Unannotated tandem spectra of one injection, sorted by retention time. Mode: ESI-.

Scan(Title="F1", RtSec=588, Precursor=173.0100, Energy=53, peaks=[(54.9993, 37), (71.0140, 69), (91.9931, 42), (128.9808, 44), (154.9497, 100)])

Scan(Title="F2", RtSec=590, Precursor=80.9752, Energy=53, peaks=[(60.3208, 85), (67.2720, 100)])

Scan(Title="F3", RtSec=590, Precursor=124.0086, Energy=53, peaks=[(79.9578, 39), (80.9657, 100), (124.0088, 14)])

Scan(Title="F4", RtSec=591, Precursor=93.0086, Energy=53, peaks=[(65.0147, 79), (89.9883, 38), (93.0104, 100)])

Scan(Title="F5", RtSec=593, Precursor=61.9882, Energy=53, peaks=[(61.9883, 100)])

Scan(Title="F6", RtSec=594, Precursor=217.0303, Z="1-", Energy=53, peaks=[(52.8412, 39), (57.5521, 40), (63.0263, 42), (63.8274, 46), (64.1451, 44), (71.3257, 41), (74.3219, 46), (91.9919, 100), (116.6117, 46), (138.3226, 51), (146.2987, 48)])

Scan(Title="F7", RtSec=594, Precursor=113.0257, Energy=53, peaks=[(68.9958, 100), (85.0299, 3)])

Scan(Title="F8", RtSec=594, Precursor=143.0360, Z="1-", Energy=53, peaks=[(55.1910, 45), (55.8471, 42), (58.7684, 36), (91.9888, 100), (91.9940, 64), (96.6648, 48), (122.8148, 51), (137.8427, 49)])

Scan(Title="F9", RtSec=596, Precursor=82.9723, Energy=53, peaks=[(51.6042, 38), (65.4980, 41), (66.9593, 100), (73.1665, 48)])

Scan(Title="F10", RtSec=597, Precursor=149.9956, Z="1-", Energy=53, peaks=[(55.6687, 35), (57.8201, 27), (60.2143, 31), (61.0849, 26), (64.2944, 32), (67.1369, 32), (82.7201, 36), (85.2670, 29), (93.2676, 35), (105.8360, 32), (149.9955, 100)])

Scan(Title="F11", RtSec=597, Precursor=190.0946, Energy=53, peaks=[(51.9590, 18), (75.0131, 44), (86.9777, 26), (127.0782, 65), (136.1182, 22), (172.0715, 75), (190.0949, 100)])

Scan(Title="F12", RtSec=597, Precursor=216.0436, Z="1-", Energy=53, peaks=[(56.9904, 50), (82.9813, 60), (91.9927, 100), (93.8619, 59), (149.1236, 60)])

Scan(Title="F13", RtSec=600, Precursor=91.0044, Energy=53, peaks=[(54.1667, 73), (57.1388, 73), (63.8735, 79), (64.2246, 100), (68.5699, 82), (85.0859, 78)])

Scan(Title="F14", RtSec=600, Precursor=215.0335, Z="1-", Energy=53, peaks=[(59.0139, 92), (84.1109, 68), (91.9905, 100), (127.1318, 64), (150.8742, 72)])

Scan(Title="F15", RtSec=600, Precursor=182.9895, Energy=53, peaks=[(68.9958, 100), (112.9871, 27)])

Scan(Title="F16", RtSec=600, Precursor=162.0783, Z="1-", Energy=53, peaks=[(67.9771, 62), (77.5498, 55), (91.9910, 100), (139.4301, 55)])

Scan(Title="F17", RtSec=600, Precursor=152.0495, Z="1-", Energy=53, peaks=[(51.0115, 51), (71.0359, 66), (74.9822, 68), (102.0571, 100), (107.1311, 67), (112.9631, 83)])

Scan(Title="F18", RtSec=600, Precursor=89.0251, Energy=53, peaks=[(50.4756, 2), (61.4024, 1), (61.9617, 2), (63.5936, 1), (65.7361, 1), (71.0140, 3), (82.6938, 1), (89.0251, 100)])

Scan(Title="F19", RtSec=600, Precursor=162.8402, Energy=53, peaks=[(52.5560, 2), (91.9668, 3), (92.2505, 2), (94.7715, 3), (105.7942, 3), (139.0386, 3), (146.5587, 3), (162.8405, 100)])

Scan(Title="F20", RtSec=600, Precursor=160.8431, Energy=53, peaks=[(57.5221, 2), (68.5166, 2), (71.0142, 4), (71.7780, 2), (85.0304, 4), (91.4499, 2), (160.8435, 100)])

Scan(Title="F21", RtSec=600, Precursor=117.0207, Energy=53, peaks=[(57.1035, 1), (60.8684, 1), (73.0297, 100), (74.8237, 1), (81.6551, 1), (99.0096, 8), (110.2425, 2), (117.0208, 23)])

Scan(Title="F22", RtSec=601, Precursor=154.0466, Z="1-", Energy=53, peaks=[(61.4995, 79), (93.5262, 87), (128.0805, 87), (147.2402, 100)])

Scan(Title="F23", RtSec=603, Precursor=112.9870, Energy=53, peaks=[(68.9959, 100), (91.9915, 1), (112.9871, 4)])

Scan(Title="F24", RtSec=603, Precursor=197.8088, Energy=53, peaks=[(123.9482, 2), (160.8434, 41), (162.8405, 100), (197.8090, 54)])

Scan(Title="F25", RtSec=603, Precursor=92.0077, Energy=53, peaks=[(83.3926, 100)])

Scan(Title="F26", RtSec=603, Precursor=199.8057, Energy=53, peaks=[(147.1809, 4), (162.8405, 93), (164.8374, 100), (199.8062, 45)])

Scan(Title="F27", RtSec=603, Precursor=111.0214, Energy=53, peaks=[(55.9010, 10), (78.8697, 11), (91.9901, 14), (111.0215, 100)])

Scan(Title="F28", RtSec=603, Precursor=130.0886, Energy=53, peaks=[(51.3425, 13), (52.5616, 14), (60.6382, 16), (64.6568, 13), (81.6521, 16), (86.5149, 15), (91.9924, 26), (130.0887, 100)])

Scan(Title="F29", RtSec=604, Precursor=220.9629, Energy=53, peaks=[(63.0595, 5), (68.9958, 100), (72.9664, 6), (89.1019, 5), (91.9922, 10), (112.9871, 18), (189.9425, 6)])

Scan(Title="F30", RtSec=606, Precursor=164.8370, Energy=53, peaks=[(73.0470, 7), (91.9923, 12), (97.4783, 6), (109.1563, 6), (164.8374, 100)])

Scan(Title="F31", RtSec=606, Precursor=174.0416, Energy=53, peaks=[(86.0256, 57), (91.9925, 15), (107.0089, 13), (114.0211, 100), (124.0725, 13), (174.0425, 26)])

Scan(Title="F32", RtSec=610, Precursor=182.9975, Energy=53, peaks=[(68.9959, 100), (80.9656, 4), (101.0256, 4), (112.9871, 25)])

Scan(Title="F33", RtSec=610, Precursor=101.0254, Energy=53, peaks=[(51.6084, 47), (56.5180, 49), (57.0344, 62), (63.4785, 48), (86.6896, 53), (91.9924, 90), (101.0256, 100)])

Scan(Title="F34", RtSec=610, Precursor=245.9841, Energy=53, peaks=[(61.9884, 100), (91.9927, 3), (143.1609, 2), (143.1725, 3)])

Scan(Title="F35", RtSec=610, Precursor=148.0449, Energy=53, peaks=[(56.9279, 74), (91.9887, 100), (91.9942, 99), (101.9828, 77), (135.9680, 89)])

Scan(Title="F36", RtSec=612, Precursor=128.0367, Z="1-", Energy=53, peaks=[(51.1880, 6), (57.1673, 7), (62.1484, 6), (75.7275, 6), (91.9922, 7), (102.3080, 7), (128.0367, 100)])

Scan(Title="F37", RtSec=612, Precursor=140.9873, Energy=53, peaks=[(56.0327, 73), (76.9706, 100), (91.9888, 78), (118.8853, 87)])

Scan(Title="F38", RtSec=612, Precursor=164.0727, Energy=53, peaks=[(67.9738, 34), (72.0096, 38), (91.9888, 69), (141.1618, 33), (147.0468, 100), (164.0729, 79)])

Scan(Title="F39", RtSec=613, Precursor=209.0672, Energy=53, peaks=[(50.1381, 62), (51.6060, 65), (57.9245, 75), (77.2795, 85), (78.6427, 85), (105.6825, 89), (192.5952, 100)])

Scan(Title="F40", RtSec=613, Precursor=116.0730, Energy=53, peaks=[(60.9768, 11), (63.9900, 15), (91.9936, 37), (116.0732, 100)])

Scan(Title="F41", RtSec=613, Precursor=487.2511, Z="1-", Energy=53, peaks=[(73.0409, 32), (76.9269, 17), (82.8862, 16), (83.0260, 18), (129.1045, 73), (174.9658, 18), (186.1262, 33), (190.2314, 16), (206.7771, 16), (225.1368, 26), (243.1461, 19), (487.2548, 100)])

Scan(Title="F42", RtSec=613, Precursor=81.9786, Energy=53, peaks=[(51.1611, 80), (62.4298, 100)])

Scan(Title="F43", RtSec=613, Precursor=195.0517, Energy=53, peaks=[(59.0138, 100), (71.0142, 58), (91.9893, 91), (148.0317, 45)])

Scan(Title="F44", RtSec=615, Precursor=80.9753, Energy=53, peaks=[(51.6583, 100), (74.3003, 95)])

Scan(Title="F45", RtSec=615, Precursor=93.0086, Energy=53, peaks=[(57.8978, 29), (58.0289, 35), (64.0069, 42), (64.0832, 33), (65.0146, 51), (93.0103, 100)])

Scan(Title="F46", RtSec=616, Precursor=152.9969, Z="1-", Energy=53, peaks=[(78.9594, 100), (91.9900, 3), (96.9706, 2), (120.1461, 1), (152.9970, 17)])

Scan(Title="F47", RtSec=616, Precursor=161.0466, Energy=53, peaks=[(53.9630, 51), (71.0141, 100), (91.9907, 96), (149.0723, 63)])

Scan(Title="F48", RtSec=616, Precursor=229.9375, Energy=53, peaks=[(68.9958, 100), (69.9991, 23), (91.9885, 10), (91.9933, 13), (97.9323, 45), (112.9868, 19), (113.9905, 17)])

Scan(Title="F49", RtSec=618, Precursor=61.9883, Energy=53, peaks=[(61.9883, 100)])

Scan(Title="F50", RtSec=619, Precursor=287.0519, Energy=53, peaks=[(69.0024, 10), (84.9515, 10), (91.9904, 10), (111.0215, 100), (147.9232, 11)])

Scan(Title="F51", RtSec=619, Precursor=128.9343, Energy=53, peaks=[(51.1913, 10), (53.4901, 13), (57.3245, 9), (59.6808, 13), (72.6261, 11), (84.9436, 100), (90.0400, 12), (91.9921, 25), (107.4335, 11)])

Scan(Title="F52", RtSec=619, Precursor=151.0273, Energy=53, peaks=[(57.0581, 17), (63.0187, 17), (91.9898, 48), (108.0217, 59), (135.1480, 21), (151.0270, 100)])

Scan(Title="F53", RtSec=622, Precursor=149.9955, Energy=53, peaks=[(67.0902, 48), (106.0062, 68), (138.9362, 48), (149.9958, 100)])

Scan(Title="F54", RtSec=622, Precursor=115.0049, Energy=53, peaks=[(52.5340, 25), (59.6649, 22), (61.3138, 28), (70.5891, 27), (71.0139, 100), (91.9898, 53), (110.8324, 35)])

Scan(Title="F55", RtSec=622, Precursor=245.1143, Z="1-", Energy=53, peaks=[(60.9826, 40), (68.0801, 36), (73.0809, 39), (78.9595, 44), (91.9895, 61), (111.1373, 38), (116.0728, 100), (120.8454, 45)])

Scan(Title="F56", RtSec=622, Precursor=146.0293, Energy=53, peaks=[(59.9259, 37), (74.0253, 55), (91.9886, 100), (136.0657, 44), (137.9475, 39)])

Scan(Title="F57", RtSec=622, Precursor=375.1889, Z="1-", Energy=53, peaks=[(73.0411, 62), (74.0250, 29), (83.0257, 34), (91.9891, 70), (116.9808, 23), (155.1195, 32), (188.1366, 23), (199.2458, 24), (356.7513, 25), (375.1889, 100)])

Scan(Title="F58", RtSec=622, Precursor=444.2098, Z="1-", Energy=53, peaks=[(60.9268, 16), (88.0410, 32), (91.9930, 54), (128.0371, 49), (129.1045, 19), (155.0837, 25), (160.8146, 20), (335.1058, 19), (392.2826, 22), (444.2131, 100)])

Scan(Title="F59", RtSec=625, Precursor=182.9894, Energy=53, peaks=[(68.9959, 100), (112.9871, 25)])

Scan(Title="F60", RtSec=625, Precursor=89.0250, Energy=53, peaks=[(71.0140, 4), (78.0012, 1), (87.0091, 2), (89.0251, 100)])

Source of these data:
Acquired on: Thermo Q Exactive Orbitrap
Study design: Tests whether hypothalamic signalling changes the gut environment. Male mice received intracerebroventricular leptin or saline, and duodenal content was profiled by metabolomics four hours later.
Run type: pooled QC
Run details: chromatography: HILIC; Merck SeQuant ZIC-HILIC (150 x 2.1 mm, 5 µm); sample source: Quality Control; material: Duodenum; treatment group: Quality Control
Dataset: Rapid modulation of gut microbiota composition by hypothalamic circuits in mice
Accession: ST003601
